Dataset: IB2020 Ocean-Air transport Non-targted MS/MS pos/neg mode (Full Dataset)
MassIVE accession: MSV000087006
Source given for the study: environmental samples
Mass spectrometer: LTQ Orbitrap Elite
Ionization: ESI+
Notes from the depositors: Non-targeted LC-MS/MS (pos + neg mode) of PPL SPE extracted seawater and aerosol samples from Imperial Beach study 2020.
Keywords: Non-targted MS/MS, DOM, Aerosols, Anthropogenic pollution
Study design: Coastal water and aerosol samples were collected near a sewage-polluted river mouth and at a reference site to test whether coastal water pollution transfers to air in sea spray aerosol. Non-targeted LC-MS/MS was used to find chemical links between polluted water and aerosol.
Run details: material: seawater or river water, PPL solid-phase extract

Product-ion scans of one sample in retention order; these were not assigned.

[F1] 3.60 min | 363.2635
286.105:1 304.118:1 317.139:1 318.132:1 328.117:1 331.126:1 332.111:1 345.141:2 345.179:1 346.127:3 346.163:2 346.200:1 363.262:100

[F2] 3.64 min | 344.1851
58.065:1 60.080:2 87.044:2 148.112:20 158.072:31 159.080:14 160.088:6 175.096:1 200.973:8 204.078:20 205.081:1 216.967:4 238.988:8 256.999:2 266.983:3 284.994:45 285.997:2 344.185:100

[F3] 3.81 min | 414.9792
341.107:26 351.158:41 355.154:41 369.139:70 369.177:33 371.159:42 379.160:44 383.121:52 383.177:100 397.139:73 397.172:65

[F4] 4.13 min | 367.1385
229.122:20 243.100:21 257.116:21 261.109:26 275.124:27 279.117:21 285.110:20 289.109:28 303.124:49 303.160:24 307.125:26 321.134:56 331.118:31 331.149:25 335.122:47 335.161:25 349.135:100 349.176:44

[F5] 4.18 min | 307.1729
185.136:100 186.139:8 307.172:71

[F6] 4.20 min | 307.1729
185.136:100 186.139:8 307.172:73

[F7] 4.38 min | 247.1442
147.055:5 173.096:3 174.091:5 174.127:3 187.075:3 187.112:4 188.107:3 200.094:3 201.090:3 201.126:4 202.122:96 204.138:4 212.107:11 218.105:6 229.098:3 229.138:5 230.117:43 247.146:100

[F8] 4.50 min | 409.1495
182.081:100 299.127:45 303.121:40 317.139:42 327.123:62 327.159:49 331.117:44 331.154:46 345.132:73 345.174:50 347.146:46 349.130:48 363.144:63 373.169:52 377.120:88 377.172:67 391.131:98 391.177:60

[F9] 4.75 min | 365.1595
183.065:39 217.121:23 241.121:32 245.115:35 255.137:23 259.132:33 273.147:38 283.131:38 287.126:46 301.142:70 305.137:46 319.118:25 319.153:62 329.137:60 333.143:26 347.111:23 347.148:100 347.189:39

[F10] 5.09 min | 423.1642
257.115:39 299.124:39 303.121:38 313.143:41 317.137:61 327.121:40 327.158:47 341.141:42 341.169:38 345.133:56 359.149:72 361.162:57 363.141:57 377.156:68 387.139:43 391.134:56 405.149:100 405.198:76

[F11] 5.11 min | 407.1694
283.131:4 297.147:4 301.142:5 311.126:4 315.157:4 325.141:5 329.136:7 343.153:8 343.188:4 345.166:4 347.148:5 361.163:8 363.139:4 371.147:5 375.144:6 389.157:15 389.197:4 407.165:100

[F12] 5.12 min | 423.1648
147.080:39 271.132:38 299.127:60 317.135:52 327.121:46 341.136:39 345.133:62 359.148:81 359.185:38 361.161:47 363.140:70 369.170:39 377.156:81 379.167:42 387.183:50 391.131:62 405.147:100 405.192:55

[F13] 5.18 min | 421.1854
198.898:7 297.149:9 301.145:7 311.164:7 315.159:8 339.159:8 343.156:9 357.171:14 359.178:7 361.128:7 361.166:8 375.181:10 377.158:9 385.165:10 389.117:7 403.137:7 403.177:20 421.188:100

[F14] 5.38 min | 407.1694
116.048:1 127.123:1 249.111:1 305.175:1 331.150:1 343.157:2 345.130:1 345.167:3 363.140:3 363.177:3 371.183:1 375.102:1 375.144:2 389.154:5 389.197:2 407.166:100

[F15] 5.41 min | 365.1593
241.122:5 259.131:5 259.168:5 269.116:4 273.147:4 283.169:4 287.126:6 287.163:4 301.143:10 301.179:5 305.137:13 319.152:10 329.137:7 329.173:7 333.134:7 347.148:16 347.185:9 365.155:100

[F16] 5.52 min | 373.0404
174.091:2 175.099:14 187.098:5 201.114:6 214.086:6 229.109:28 246.136:3 299.987:3 314.003:3 327.159:3 328.019:2 355.153:4 355.191:3 356.013:100 373.040:10

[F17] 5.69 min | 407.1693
98.095:1 99.870:1 106.927:1 145.101:1 319.151:2 331.151:1 345.166:2 345.204:1 347.145:1 361.211:1 363.139:1 363.176:4 372.381:1 375.140:3 389.156:4 389.197:1 389.279:2 407.164:100

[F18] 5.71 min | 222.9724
95.060:2 96.068:22 222.972:100

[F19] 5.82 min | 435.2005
123.080:8 135.080:5 297.149:5 325.143:5 329.175:5 339.158:6 353.175:6 357.170:8 371.185:7 373.161:6 375.182:6 389.200:7 391.171:7 399.179:9 403.133:8 417.151:7 417.193:14 435.206:100

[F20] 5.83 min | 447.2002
109.064:5 319.152:5 323.162:4 327.156:5 337.178:4 341.172:5 351.159:6 369.166:7 383.182:8 387.178:7 401.148:6 401.197:6 403.169:6 411.176:4 415.130:6 429.149:5 429.189:12 447.205:100

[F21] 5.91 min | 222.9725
95.060:2 96.068:21 205.121:1 217.065:1 222.972:100

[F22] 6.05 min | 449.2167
135.080:36 147.081:35 151.075:51 161.096:41 343.154:55 367.191:36 371.148:38 371.185:37 373.162:37 385.203:52 387.179:37 389.201:58 403.174:43 405.190:61 413.197:55 417.148:66 431.157:100 431.213:87

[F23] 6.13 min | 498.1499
218.189:4 229.182:11 242.189:2 270.220:5 271.229:100 272.237:4 303.218:14 328.190:2 329.198:8 342.205:4 371.244:7

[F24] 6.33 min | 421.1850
109.065:4 283.107:5 301.144:4 333.168:5 343.154:5 357.170:5 357.207:4 359.184:5 361.123:5 361.163:9 375.181:7 377.194:5 385.162:4 385.196:5 389.159:9 403.172:10 403.215:7 421.179:100

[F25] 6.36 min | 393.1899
177.090:4 218.129:20 229.121:5 297.148:5 305.172:4 311.164:5 315.159:8 329.174:8 331.188:4 333.169:9 347.184:7 349.165:4 357.168:7 361.129:5 361.160:7 375.140:5 375.179:11 393.184:100

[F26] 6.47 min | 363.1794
243.137:3 257.152:3 267.136:4 271.134:3 271.167:4 275.161:3 285.147:6 299.162:8 301.177:3 303.158:6 317.173:10 327.157:5 331.116:3 331.152:5 345.131:3 345.168:13 345.204:3 363.176:100

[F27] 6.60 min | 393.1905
123.080:5 149.095:3 193.083:3 195.100:4 203.105:4 269.151:4 287.163:4 315.158:7 329.172:7 331.185:3 333.132:3 333.169:8 347.189:5 361.124:5 361.162:8 375.140:3 375.177:10 393.186:100

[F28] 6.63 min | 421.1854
109.064:59 177.090:41 233.116:41 273.147:39 297.146:45 315.158:43 333.201:39 339.192:47 343.151:56 343.188:39 345.165:49 359.180:52 361.161:46 375.182:48 377.191:62 389.155:84 403.169:100 403.214:77

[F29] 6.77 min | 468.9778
109.065:1 143.085:1 161.059:1 161.096:1 165.090:1 169.012:6 174.067:13 175.075:5 185.097:1 186.015:2 215.108:1 300.971:1 326.950:1 327.049:1 342.071:1 377.211:1 425.193:1 468.976:100

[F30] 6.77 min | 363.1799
243.100:3 243.135:3 257.153:4 267.137:3 271.168:5 275.163:4 285.147:5 299.163:7 301.179:4 303.157:6 317.173:8 327.158:8 331.116:4 331.152:3 345.131:3 345.167:15 345.205:4 363.176:100

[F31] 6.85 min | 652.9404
69.069:3 86.096:5 149.995:8 168.005:35 180.005:5 218.057:5 236.068:96 245.953:8 372.857:100 389.883:20

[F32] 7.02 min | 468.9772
169.013:6 174.067:14 175.075:6 176.078:1 186.015:2 300.971:1 324.062:1 326.951:1 342.072:1 468.976:100

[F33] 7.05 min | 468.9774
169.013:6 174.067:12 175.075:5 176.078:1 186.015:2 300.971:1 324.062:1 326.950:1 342.072:1 468.976:100

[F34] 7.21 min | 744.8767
69.070:6 109.145:7 241.930:29 259.942:49 309.992:23 328.003:80 372.856:100 389.881:14 421.727:7 452.236:6 462.203:7 598.693:8 631.583:7 708.405:12

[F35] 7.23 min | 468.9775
169.012:5 174.067:10 175.075:4 186.015:2 300.970:1 324.061:1 326.949:1 327.049:1 342.072:1 468.976:100

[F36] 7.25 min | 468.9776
169.013:5 174.067:11 175.075:5 186.015:2 300.971:1 324.060:1 326.950:1 342.072:1 468.976:100

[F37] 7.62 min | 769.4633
673.418:3 674.410:1 691.430:10 692.433:5 702.789:1 709.439:47 710.442:22 751.445:5 752.443:3 769.460:100

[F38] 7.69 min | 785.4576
98.007:2 141.918:3 235.293:2 311.282:2 447.487:2 640.587:3 645.673:2 671.395:6 689.409:14 691.157:3 707.422:35 708.418:4 725.433:88 726.434:9 749.426:3 767.441:13 768.432:2 785.455:100

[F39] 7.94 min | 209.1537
95.085:1 107.085:1 135.081:1 149.096:2 149.133:1 153.090:1 163.111:1 167.107:1 173.133:1 181.101:1 181.178:1 191.106:1 191.143:1 193.122:1 194.108:1 209.154:100

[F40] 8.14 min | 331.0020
98.984:100 100.988:3 116.994:11 140.010:3 174.992:9 176.989:17 313.178:3

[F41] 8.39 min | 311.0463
109.064:4 159.080:2 160.088:1 173.096:34 174.103:4 187.111:2 201.127:12 202.135:7 209.116:1 212.119:1 214.989:2 215.106:23 229.122:22 230.129:28 237.108:2 251.147:1 293.035:1 311.045:100

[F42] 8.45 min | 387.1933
83.049:5 95.085:2 109.101:3 157.101:2 175.015:16 231.077:10 245.117:4 260.140:5 275.067:12 323.201:3 327.159:2 327.195:5 331.129:100 341.211:4 355.189:3 369.169:4 369.206:13 369.242:2

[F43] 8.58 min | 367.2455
93.070:2 109.064:3 119.085:2 123.080:2 133.101:2 145.101:2 149.096:2 151.076:2 159.117:2 171.116:2 209.132:3 221.154:2 321.183:2 339.193:2 349.141:2 349.179:3 349.216:3 367.245:100

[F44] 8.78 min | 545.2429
71.086:46 87.978:50 106.944:47 109.064:51 133.087:75 133.101:54 197.096:73 203.046:100 209.972:49 227.142:53 363.170:58 371.851:51 400.159:61 401.238:46 417.223:83 449.271:50 480.939:48 509.244:54

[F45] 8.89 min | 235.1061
111.053:18 151.039:48 152.042:2 235.106:100

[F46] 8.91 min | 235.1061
111.053:17 151.039:44 235.105:100

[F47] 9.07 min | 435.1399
98.984:8 109.101:2 121.101:3 133.101:2 137.095:2 222.972:3 257.061:3 351.067:2 369.081:4 371.100:2 389.106:16 394.111:13 407.117:67 412.122:100 425.126:2 430.133:92 435.134:12

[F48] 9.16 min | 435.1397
95.085:3 121.064:2 123.080:3 133.100:2 135.117:3 171.117:2 255.137:2 285.094:4 351.069:4 369.080:10 379.083:2 387.092:3 389.106:23 394.111:7 407.117:100 412.122:56 430.133:52 435.141:5

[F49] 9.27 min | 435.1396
95.085:2 107.085:2 123.080:2 151.075:2 155.010:3 312.946:2 321.144:3 332.250:2 353.087:2 369.080:15 387.092:3 389.105:23 392.094:2 394.113:3 407.117:100 412.122:24 430.133:18 435.141:4

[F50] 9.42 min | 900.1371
132.102:8 184.072:6 190.106:7 264.143:4 320.170:8 360.199:5 400.231:11 440.259:5 466.272:4 494.310:7 572.355:100 573.357:5 574.371:92 576.384:8 608.332:10 610.347:7 736.242:12 738.258:7

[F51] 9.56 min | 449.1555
257.062:2 336.983:7 365.086:3 383.097:5 385.111:3 393.045:10 403.122:18 408.126:13 421.133:87 426.138:100 439.143:2 444.148:96 449.153:18

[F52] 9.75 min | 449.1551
109.100:3 126.052:4 173.132:2 217.121:3 346.307:8 383.096:13 385.113:3 391.364:7 401.105:3 403.122:24 408.126:2 421.133:100 426.138:24 444.148:21

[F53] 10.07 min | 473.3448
455.273:1 473.343:100

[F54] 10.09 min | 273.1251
71.085:5 203.046:100 273.126:31

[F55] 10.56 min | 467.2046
198.964:40 224.943:2 242.954:32 311.089:54 312.092:5 355.078:100 356.082:12 467.203:97

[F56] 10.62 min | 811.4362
182.844:5 184.072:6 230.994:5 265.061:30 266.065:17 267.069:6 285.242:9 301.214:7 325.234:18 335.139:51 336.143:55 337.144:24 357.238:6 375.249:31 405.218:40 406.221:51 407.224:36 585.447:100

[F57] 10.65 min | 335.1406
71.085:5 265.062:100 335.138:12

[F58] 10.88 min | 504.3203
73.028:31 89.059:77 114.064:35 116.060:29 133.085:100 224.103:35 242.879:33 310.280:53 359.070:34 369.748:30 398.360:88 402.230:49 467.111:32 486.332:36 504.323:88

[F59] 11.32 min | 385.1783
384.136:1 384.326:1 384.419:3 385.141:16 385.179:100 385.291:21

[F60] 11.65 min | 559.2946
559.293:100

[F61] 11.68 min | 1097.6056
58.901:4 67.993:4 145.896:4 189.044:4 214.137:4 215.004:4 215.093:4 279.939:5 466.265:4 512.571:4 559.292:53 560.295:100 561.297:52 727.366:4 751.420:5 814.493:7 1037.692:4 1039.324:4

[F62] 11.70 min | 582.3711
327.077:7 397.155:33 467.233:87 537.311:100

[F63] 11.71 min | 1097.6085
96.096:6 138.053:6 160.173:7 171.821:6 399.170:6 467.240:10 482.958:6 535.745:7 535.967:10 554.542:6 559.293:43 560.297:100 561.301:48 754.418:6 779.216:10 972.029:10 1049.919:6 1095.993:7

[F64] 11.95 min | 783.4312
270.985:9 273.179:8 329.027:4 555.219:100 556.222:15 783.426:46

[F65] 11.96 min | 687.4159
91.057:25 117.955:8 167.055:22 225.041:9 226.042:10 239.094:24 240.095:17 241.091:12 355.068:12 356.069:13 357.066:16 358.067:15 359.027:27 360.029:35 361.025:38 362.026:31 510.284:6 687.410:100

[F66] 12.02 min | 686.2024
91.057:42 114.073:11 167.055:36 225.043:30 239.094:42 240.094:12 241.092:15 299.061:22 300.062:10 301.058:16 355.068:24 356.069:14 357.068:29 359.027:87 360.028:50 361.025:100 420.991:11 431.084:11

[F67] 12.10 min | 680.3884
149.991:1 413.186:2 483.262:32 484.265:3 493.247:1 494.252:2 496.269:1 549.309:2 550.314:6 606.377:4 680.385:100

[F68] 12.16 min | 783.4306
270.985:12 273.179:10 288.996:3 329.027:6 555.219:100 556.223:26 557.221:6 783.427:43

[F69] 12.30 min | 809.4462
270.985:16 273.179:7 288.997:4 299.195:10 329.027:9 555.219:100 556.222:21 581.235:62 582.239:13 809.443:81

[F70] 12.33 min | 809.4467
230.991:2 270.985:19 273.179:7 288.997:4 299.194:9 329.027:8 555.219:100 556.222:22 581.234:60 582.238:15 809.442:83

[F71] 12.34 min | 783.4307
270.985:11 273.179:11 288.996:2 329.026:5 555.219:100 556.222:27 557.221:7 783.427:46

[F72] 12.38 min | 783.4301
270.985:11 273.179:9 288.996:2 329.026:5 555.219:100 556.222:27 557.220:4 783.426:45

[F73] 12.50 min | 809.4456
230.994:3 270.985:14 273.178:6 288.995:3 299.193:10 329.026:9 555.219:100 556.222:3 581.234:61 809.441:79

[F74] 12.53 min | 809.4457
270.985:16 273.178:5 288.995:3 299.195:9 329.025:9 482.964:2 553.197:3 555.219:100 556.214:4 581.234:63 582.231:4 809.441:92
